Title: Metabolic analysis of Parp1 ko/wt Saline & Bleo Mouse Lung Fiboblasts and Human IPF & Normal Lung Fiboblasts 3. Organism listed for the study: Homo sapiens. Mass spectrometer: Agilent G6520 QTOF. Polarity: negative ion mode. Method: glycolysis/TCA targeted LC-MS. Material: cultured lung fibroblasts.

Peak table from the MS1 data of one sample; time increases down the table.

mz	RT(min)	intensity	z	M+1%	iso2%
946.199	1.54	1.5e3	1	45	21
709.941	1.54	7.5e2	-	-	-
253.218	1.55	2.1e3	-	-	-
138.019	1.57	1.4e3	-	-	-
174.990	1.57	1.0e3	-	-	-
828.991	1.57	7.8e2	-	-	-
704.562	1.59	1.9e3	1	43	-
701.523	1.59	1.2e3	1	40	-
297.243	1.59	9.3e2	-	-	-
1019.218	1.59	8.6e2	1	70	43
703.549	1.60	3.2e3	-	-	-
872.180	1.60	1.9e3	1	56	28
675.515	1.60	1.5e3	1	62	60
653.530	1.60	1.3e3	-	-	-
699.513	1.60	1.2e3	-	-	-
235.178	1.60	1.2e3	-	-	-
651.510	1.60	1.1e3	-	-	-
679.515	1.62	1.5e3	-	-	-
725.142	1.62	1.1e3	-	-	-
299.199	1.62	1.1e3	-	-	-
315.239	1.62	9.0e2	-	-	-
725.533	1.62	8.1e2	-	-	-
680.567	1.64	2.2e3	-	-	-
311.165	1.64	2.1e3	-	-	-
445.080	1.64	1.2e3	-	-	-
431.036	1.64	1.1e3	-	-	-
209.065	1.64	9.9e2	-	-	-
391.257	1.64	9.3e2	-	-	-
600.505	1.64	8.0e2	-	-	-
317.077	1.65	2.4e3	-	-	-
586.495	1.65	2.2e3	1	36	54
682.583	1.65	2.2e3	1	43	43
570.464	1.65	2.0e3	1	50	-
447.064	1.65	2.0e3	-	-	-
303.230	1.65	1.8e3	-	-	-
374.048	1.65	1.5e3	-	-	-
227.024	1.65	1.2e3	-	-	-
301.032	1.65	9.3e2	-	-	-
581.103	1.65	8.2e2	-	-	-
415.087	1.65	7.6e2	-	-	-
243.056	1.67	1.5e3	-	-	-
359.060	1.67	1.3e3	-	-	-
242.174	1.67	1.1e3	-	-	-
463.298	1.67	1.0e3	-	-	-
221.046	1.67	1.0e3	-	-	-
465.319	1.67	8.3e2	-	-	-
305.246	1.67	8.1e2	-	-	-
149.120	1.67	8.0e2	-	-	-
425.072	1.67	7.9e2	-	-	-
462.295	1.67	7.8e2	-	-	-
857.973	1.69	3.4e3	-	-	-
423.072	1.69	1.6e3	-	-	-
118.968	1.69	1.0e3	-	-	-
473.220	1.69	7.9e2	-	-	-
267.055	1.72	8.0e2	-	-	-
869.590	1.77	9.2e2	-	-	-
529.292	1.79	8.0e2	-	-	-
604.329	1.80	1.6e3	1	63	-
435.252	1.80	1.3e3	1	36	-
259.020	1.80	1.1e3	-	-	-
706.633	1.80	8.2e2	-	-	-
409.235	1.82	3.4e3	1	19	-
982.310	1.82	9.5e2	-	-	-
487.290	1.82	8.1e2	-	-	-
173.956	1.82	8.0e2	-	-	-
581.356	1.84	1.5e3	-	-	-
528.287	1.84	1.5e3	-	-	-
349.053	1.84	9.7e2	-	-	-
578.333	1.85	2.7e3	-	-	-
602.343	1.85	1.9e3	1	51	-
508.337	1.85	1.3e3	-	-	-
500.088	1.85	1.2e3	-	-	-
282.995	1.85	1.1e3	-	-	-
540.340	1.85	9.3e2	-	-	-
447.064	1.87	2.8e3	1	43	-
480.306	1.87	2.5e3	1	34	-
357.013	1.87	2.1e3	1	36	-
374.050	1.87	2.1e3	-	-	-
431.031	1.87	1.5e3	-	-	-
375.040	1.87	1.4e3	-	-	-
301.035	1.87	1.4e3	-	-	-
725.142	1.87	1.3e3	-	-	-
147.030	1.87	1.2e3	-	-	-
729.140	1.87	9.6e2	-	-	-
1062.017	1.89	2.4e3	-	-	-
552.329	1.89	2.1e3	1	43	-
221.049	1.89	1.9e3	-	-	-
828.568	1.89	1.4e3	-	-	-
431.035	1.89	1.3e3	-	-	-
225.161	1.89	8.7e2	-	-	-
568.365	1.89	8.0e2	-	-	-
797.547	1.90	1.7e3	-	-	-
730.542	1.90	1.5e3	-	-	-
579.344	1.90	1.3e3	-	-	-
800.158	1.90	8.2e2	-	-	-
780.027	1.92	1.5e3	-	-	-
341.072	1.92	1.1e3	-	-	-
874.179	1.92	9.6e2	-	-	-
267.053	1.92	9.0e2	-	-	-
243.055	1.93	3.2e3	-	-	-
